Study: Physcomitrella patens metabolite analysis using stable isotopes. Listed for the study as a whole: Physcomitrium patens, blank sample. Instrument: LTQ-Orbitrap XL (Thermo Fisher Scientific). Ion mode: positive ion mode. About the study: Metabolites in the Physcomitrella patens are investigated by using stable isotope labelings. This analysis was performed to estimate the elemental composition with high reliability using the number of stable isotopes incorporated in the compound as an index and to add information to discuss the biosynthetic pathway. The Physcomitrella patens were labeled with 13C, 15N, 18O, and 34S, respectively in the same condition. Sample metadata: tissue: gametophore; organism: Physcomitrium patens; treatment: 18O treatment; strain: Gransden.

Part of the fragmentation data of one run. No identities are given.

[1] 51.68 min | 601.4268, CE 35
# top, 50-100%
583.446
# high, 15-50%
221.253 491.378 509.254 582.753
# mid, 4-15%
247.208 287.175 301.269 375.295 393.379 565.541

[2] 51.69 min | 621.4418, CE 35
# top, 50-100%
529.460 603.454
# high, 15-50%
223.091 541.427 585.455 601.408 602.622
# mid, 4-15%
221.121 235.248 288.197 301.338 313.314 315.374 352.356 353.776 366.319 379.292 389.350 393.331 413.373 433.332 445.353 484.267 515.359 528.498 540.246 561.350 583.419

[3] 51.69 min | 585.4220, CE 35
# top, 50-100%
493.371 567.424
# high, 15-50%
221.083 223.247 371.300 377.332 379.283 492.537 565.439 566.401
# mid, 4-15%
192.891 207.203 209.139 235.282 249.270 311.249 317.066 351.317 353.437 375.365 378.306 403.303 405.344 427.351 431.349 491.409 505.337 529.434

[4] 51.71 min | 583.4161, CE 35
# top, 50-100%
491.383 565.419
# high, 15-50%
221.138 351.295 377.285 490.373 547.398 564.752 566.426
# mid, 4-15%
209.141 223.168 233.185 247.289 249.176 273.266 275.331 287.217 343.281 345.398 357.219 359.280 363.301 371.278 375.303 385.339 425.403 443.422 492.364

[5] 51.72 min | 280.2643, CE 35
# top, 50-100%
245.256 263.219

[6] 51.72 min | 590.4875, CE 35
# top, 50-100%
573.655 574.530
# high, 15-50%
500.511
# mid, 4-15%
479.405 480.426 482.442 493.501 494.464 499.507 507.433 518.518 533.312

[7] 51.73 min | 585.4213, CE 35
# top, 50-100%
493.373 567.424
# high, 15-50%
221.148 223.220 371.201 377.267 379.375 492.580 565.409 566.570
# mid, 4-15%
209.205 235.189 287.054 351.253 353.232 357.291 363.380 365.353 372.406 375.234 427.359 429.415 431.427 491.530 511.396 529.354 547.303 549.383

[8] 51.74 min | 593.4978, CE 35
# top, 50-100%
574.489 575.506
# high, 15-50%
500.464 501.453
# mid, 4-15%
480.482 481.486 482.514 483.435 494.456 495.448 499.520 508.434 509.483 518.525 519.564 533.367 534.436

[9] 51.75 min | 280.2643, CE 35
# top, 50-100%
245.293 263.158
# high, 15-50%
264.240
# mid, 4-15%
165.204 179.145 246.291

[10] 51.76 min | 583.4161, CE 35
# top, 50-100%
491.495 565.317
# high, 15-50%
377.285 490.891
# mid, 4-15%
175.153 207.235 209.268 225.279 233.285 235.172 247.201 261.229 265.323 277.130 283.246 311.332 359.228 363.297 364.359 375.337 385.227 395.316 403.213 415.362 425.464 443.349 509.457 547.397

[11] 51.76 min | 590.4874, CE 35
# top, 50-100%
574.440
# high, 15-50%
573.485
# mid, 4-15%
479.500 480.482 493.460 494.420 499.533 500.535 507.439 517.474 518.461 533.300

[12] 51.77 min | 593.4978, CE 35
# top, 50-100%
574.508 575.517
# high, 15-50%
501.546
# mid, 4-15%
330.294 480.393 481.425 493.413 494.491 495.446 499.938 508.473 518.523 519.497 533.324 534.413

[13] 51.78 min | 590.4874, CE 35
# top, 50-100%
573.424
# high, 15-50%
498.477 499.571 572.476
# mid, 4-15%
478.446 479.403 481.480 492.480 493.519 506.423 507.494 516.688 517.532 555.632 574.585

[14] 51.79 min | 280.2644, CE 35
# top, 50-100%
245.252 263.214
# high, 15-50%
264.229
# mid, 4-15%
149.148 179.146 246.263

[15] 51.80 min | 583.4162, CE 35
# top, 50-100%
491.388 565.435
# high, 15-50%
221.084 564.816
# mid, 4-15%
183.219 207.139 209.231 233.211 263.259 277.253 287.200 301.148 331.327 343.365 345.297 349.294 357.159 361.347 363.294 375.366 377.294 385.196 415.416 425.432 443.384 445.452 527.453 547.442

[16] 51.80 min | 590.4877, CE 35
# top, 50-100%
574.549
# high, 15-50%
500.593 573.706
# mid, 4-15%
479.465 480.539 482.462 493.422 494.520 499.519 507.579 508.484 517.627 518.594 533.422

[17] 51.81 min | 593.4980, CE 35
# top, 50-100%
574.525 575.524
# high, 15-50%
500.512 501.601
# mid, 4-15%
480.454 481.448 494.436 495.553 499.556 508.538 518.442 519.473 533.321 534.351

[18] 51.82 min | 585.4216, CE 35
# top, 50-100%
371.206 493.465 567.556
# high, 15-50%
221.170 223.107 372.214 492.590 565.310 566.830
# mid, 4-15%
209.117 235.019 237.297 263.186 265.168 283.181 287.324 301.314 343.348 363.306 377.333 379.430 389.707 415.446 427.355 445.440 505.334 547.497 549.443

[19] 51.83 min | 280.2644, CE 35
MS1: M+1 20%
# top, 50-100%
245.240 263.194
# high, 15-50%
264.208
# mid, 4-15%
165.140

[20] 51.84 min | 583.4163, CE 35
# top, 50-100%
491.316 565.301
# mid, 4-15%
195.118 209.102 221.253 223.201 233.209 235.270 247.286 265.293 303.214 331.352 343.374 357.442 375.332 377.399 385.332 425.375 427.455 443.440 509.480 525.287 547.366 563.482

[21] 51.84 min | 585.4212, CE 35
# top, 50-100%
371.237 493.341 567.446
# high, 15-50%
372.216 565.343 566.693
# mid, 4-15%
169.156 195.081 197.197 209.138 221.267 223.153 235.197 251.303 265.206 277.245 289.360 365.278 377.252 379.200 427.232 445.328 479.291 492.333 505.290 511.385 547.451 549.363

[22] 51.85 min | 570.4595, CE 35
# top, 50-100%
371.191
# high, 15-50%
553.032

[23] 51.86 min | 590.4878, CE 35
# top, 50-100%
574.452
# high, 15-50%
499.480 500.507 573.469
# mid, 4-15%
479.415 480.449 482.557 493.421 494.492 507.489 508.473 517.777 518.491 533.303 556.531

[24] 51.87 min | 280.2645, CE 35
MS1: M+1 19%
# top, 50-100%
263.157
# high, 15-50%
245.216 264.266
# mid, 4-15%
165.198 246.270

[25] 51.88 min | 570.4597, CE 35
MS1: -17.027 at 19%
# top, 50-100%
371.280
# high, 15-50%
552.970

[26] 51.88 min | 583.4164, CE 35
# top, 50-100%
491.323 565.367
# high, 15-50%
221.170
# mid, 4-15%
183.147 211.216 233.188 235.228 247.306 261.148 273.207 275.233 283.238 285.219 329.263 331.226 343.198 375.301 377.226 385.237 387.247 403.442 425.255 427.438 443.321 509.341 527.492 547.298 563.255

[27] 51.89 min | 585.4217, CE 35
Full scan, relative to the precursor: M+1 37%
# top, 50-100%
371.224 493.455 567.417
# high, 15-50%
221.270 223.181 372.234 492.330 565.397 566.571
# mid, 4-15%
183.012 209.229 233.262 235.177 249.076 319.387 343.318 353.179 363.139 365.403 375.210 377.209 379.343 387.473 427.440 445.357 479.393 529.421 547.562

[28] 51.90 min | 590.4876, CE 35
# top, 50-100%
574.466
# high, 15-50%
500.469 573.504
# mid, 4-15%
479.513 480.476 493.364 494.448 499.439 508.530 517.437 518.531 533.275

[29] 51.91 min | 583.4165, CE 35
# top, 50-100%
491.303 564.761 565.388
# high, 15-50%
221.185 371.295 547.542
# mid, 4-15%
209.244 223.265 233.155 235.282 263.155 273.142 283.176 285.254 287.159 301.274 329.111 343.242 345.330 357.313 375.384 377.343 425.362 443.182 461.284 473.512 563.507 566.383

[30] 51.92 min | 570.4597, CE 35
# top, 50-100%
371.222
# high, 15-50%
552.978
